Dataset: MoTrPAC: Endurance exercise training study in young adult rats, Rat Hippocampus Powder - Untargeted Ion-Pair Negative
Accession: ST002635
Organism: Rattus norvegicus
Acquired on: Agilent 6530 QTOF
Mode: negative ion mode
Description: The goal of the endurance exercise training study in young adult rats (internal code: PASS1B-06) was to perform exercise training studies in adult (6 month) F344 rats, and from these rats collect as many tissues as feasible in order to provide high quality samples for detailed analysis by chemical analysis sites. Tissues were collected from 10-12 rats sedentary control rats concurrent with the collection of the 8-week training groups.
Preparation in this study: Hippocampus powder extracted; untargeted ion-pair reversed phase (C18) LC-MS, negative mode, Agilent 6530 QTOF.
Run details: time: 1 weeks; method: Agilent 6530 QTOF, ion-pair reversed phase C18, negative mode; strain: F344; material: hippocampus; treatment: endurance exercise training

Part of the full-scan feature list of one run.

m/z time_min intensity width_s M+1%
59.015 12.21 2.8e3 13 -
276.992 12.21 1.1e3 15 -
671.983 12.23 1.3e3 4 -
505.001 12.24 1.8e3 19 -
709.020 12.24 9.8e2 6 -
545.015 12.26 2.1e3 16 29
627.018 12.26 1.3e3 16 -
587.004 12.28 1.4e3 22 -
623.976 12.28 1.0e3 8 -
299.006 12.28 9.9e2 10 -
465.987 12.29 1.4e3 14 -
430.328 12.29 1.4e3 11 -
541.973 12.29 1.2e3 9 -
217.003 12.29 9.8e2 15 -
225.927 12.31 3.0e3 7 -
381.010 12.31 1.7e3 13 -
621.000 12.31 1.2e3 11 -
662.989 12.31 1.2e3 9 -
669.009 12.31 1.1e3 28 -
539.005 12.31 1.1e3 7 -
456.997 12.31 9.8e2 9 -
501.960 12.31 8.7e2 7 -
665.964 12.31 8.6e2 10 -
547.990 12.33 1.3e3 16 -
538.998 12.33 1.2e3 10 -
589.978 12.33 1.0e3 14 -
507.975 12.33 9.5e2 25 -
395.881 12.33 9.0e2 9 -
580.990 12.33 8.5e2 15 -
422.997 12.34 1.1e3 20 -
463.013 12.36 2.4e3 17 -
498.983 12.36 9.8e2 14 -
629.992 12.38 9.0e2 5 49
414.261 12.44 3.3e3 7 -
924.127 12.49 8.8e2 13 -
589.982 12.56 1.2e3 13 -
294.981 12.58 9.6e2 6 -
627.027 12.61 9.2e2 12 -
591.045 12.61 9.0e2 14 -
990.724 12.63 9.7e2 22 -
820.770 12.64 9.4e2 17 -
593.027 12.69 9.2e2 8 -
623.046 12.73 8.6e2 13 -
587.017 12.74 8.7e2 11 -
1075.703 12.78 9.1e2 15 -
669.008 12.79 1.2e3 9 -
675.024 12.81 9.4e2 12 -
653.045 12.81 9.2e2 9 -
132.924 12.83 1.5e3 6 -
511.017 12.83 9.9e2 17 -
631.032 12.84 1.1e3 20 -
554.011 12.84 9.4e2 41 -
474.235 12.86 1.0e3 10 -
639.026 12.86 1.0e3 6 -
431.289 12.86 9.7e2 8 -
425.339 12.86 9.2e2 8 -
781.043 12.86 8.9e2 10 -
715.040 12.88 1.6e3 13 -
511.026 12.89 1.1e3 9 -
659.033 12.89 9.1e2 18 -
833.044 12.89 8.8e2 5 -
745.066 12.91 9.6e2 12 -
739.038 12.91 8.6e2 6 -
759.037 12.91 8.6e2 9 -
627.030 12.93 1.4e3 10 -
399.323 12.93 1.2e3 29 -
633.045 12.93 1.1e3 12 -
513.993 12.93 1.1e3 25 -
905.743 12.93 9.7e2 9 -
763.038 12.93 8.7e2 8 -
723.044 12.94 1.2e3 13 -
637.023 12.94 1.1e3 8 -
591.036 12.94 1.0e3 20 -
545.024 12.94 9.8e2 14 -
701.043 12.94 9.6e2 13 -
765.049 12.94 8.6e2 11 -
681.042 12.94 8.5e2 8 -
589.030 12.96 1.2e3 14 -
659.047 12.96 1.1e3 6 -
689.041 12.96 9.2e2 16 -
755.035 12.98 9.9e2 5 -
563.027 12.98 9.0e2 5 -
593.038 12.99 1.1e3 8 -
707.051 12.99 9.5e2 6 -
603.049 12.99 9.1e2 13 -
775.025 12.99 8.6e2 8 -
558.328 13.01 1.9e3 7 -
555.354 13.01 1.3e3 7 -
771.037 13.01 1.1e3 15 -
632.024 13.01 8.8e2 14 -
817.026 13.03 1.3e3 7 -
877.037 13.03 8.7e2 7 -
759.029 13.04 1.3e3 13 48
428.277 13.04 1.0e3 9 -
831.041 13.04 9.9e2 7 -
635.030 13.06 1.5e3 18 -
705.043 13.06 1.2e3 18 -
731.038 13.06 1.1e3 8 -
773.053 13.06 1.1e3 6 -
605.031 13.06 9.9e2 23 -
697.043 13.08 1.9e3 19 -
721.039 13.09 1.5e3 7 -
757.038 13.09 1.2e3 13 -
827.029 13.09 1.0e3 13 -
597.030 13.09 9.9e2 10 -
401.338 13.11 1.2e3 11 -
767.034 13.11 1.2e3 22 46
505.010 13.11 1.0e3 23 -
596.002 13.11 8.8e2 8 -
625.041 13.13 1.4e3 12 -
583.041 13.13 1.4e3 11 -
835.043 13.13 1.4e3 16 -
747.036 13.13 1.2e3 8 -
385.271 13.13 9.5e2 8 -
737.037 13.14 1.5e3 10 -
593.027 13.14 1.3e3 20 -
740.038 13.14 9.9e2 8 -
925.049 13.14 9.5e2 19 -
905.035 13.14 9.4e2 10 -
575.033 13.14 9.4e2 14 -
356.171 13.16 3.1e3 5 -
378.154 13.16 2.3e3 7 -
293.177 13.16 2.3e3 6 -
375.179 13.16 1.8e3 6 -
629.029 13.16 1.2e3 19 -
823.036 13.16 1.2e3 14 -
561.025 13.16 1.1e3 14 -
555.018 13.16 9.7e2 14 -
797.049 13.18 1.6e3 14 -
825.048 13.18 1.6e3 12 -
779.038 13.18 1.3e3 11 -
579.026 13.18 1.1e3 18 -
691.042 13.19 1.8e3 19 -
859.046 13.19 1.4e3 10 -
653.032 13.19 1.4e3 7 -
931.062 13.19 1.3e3 7 -
569.029 13.19 1.3e3 21 -
609.032 13.19 1.1e3 21 -
676.034 13.19 9.2e2 15 -
563.036 13.19 9.0e2 10 -
719.032 13.21 2.0e3 6 42
673.039 13.21 1.7e3 23 -
727.027 13.21 1.7e3 5 -
547.016 13.21 1.1e3 13 -
929.047 13.21 1.0e3 13 -
773.040 13.23 1.6e3 14 59
783.046 13.23 1.5e3 12 -
669.037 13.23 1.5e3 11 -
472.004 13.23 1.3e3 70 -
654.031 13.23 9.6e2 13 -
754.049 13.23 9.5e2 12 -
638.040 13.23 9.1e2 7 -
684.030 13.23 8.7e2 8 -
717.040 13.24 1.4e3 17 -
777.051 13.24 1.3e3 17 -
947.063 13.24 9.6e2 6 -
529.033 13.24 8.9e2 13 -
707.042 13.26 1.9e3 24 -
833.054 13.26 1.9e3 11 -
643.045 13.26 1.7e3 8 -
861.037 13.26 1.6e3 11 -
689.033 13.26 1.5e3 17 -
631.037 13.26 1.4e3 20 -
901.042 13.26 1.2e3 6 -
603.027 13.26 1.1e3 25 -
845.037 13.26 1.1e3 24 -
660.038 13.26 9.7e2 10 -
776.049 13.26 8.9e2 16 -
957.059 13.26 8.8e2 12 -
641.041 13.28 1.8e3 20 -
693.034 13.28 1.7e3 5 -
731.040 13.28 1.6e3 6 -
681.035 13.28 1.4e3 14 -
621.041 13.28 1.3e3 15 -
760.021 13.28 1.1e3 10 -
553.029 13.28 1.0e3 8 -
734.031 13.28 9.3e2 9 -
736.054 13.28 8.7e2 8 -
788.055 13.28 8.5e2 16 -
741.041 13.29 2.0e3 22 51
647.033 13.29 1.8e3 31 40
827.038 13.29 1.7e3 8 -
623.037 13.29 1.5e3 24 -
615.034 13.29 1.5e3 29 -
551.032 13.29 1.4e3 60 -
621.032 13.29 1.4e3 42 -
863.046 13.29 1.4e3 18 -
636.023 13.29 1.2e3 22 -
607.033 13.29 1.2e3 25 -
834.047 13.29 1.0e3 10 -
519.029 13.29 1.0e3 15 -
656.046 13.29 9.7e2 13 -
632.029 13.29 9.2e2 19 -
1062.018 13.31 1.4e3 9 -
921.049 13.31 1.2e3 13 -
966.008 13.31 1.0e3 11 -
961.051 13.31 9.9e2 13 -
573.019 13.31 9.9e2 5 -
838.038 13.31 9.5e2 11 -
678.039 13.31 9.4e2 6 -
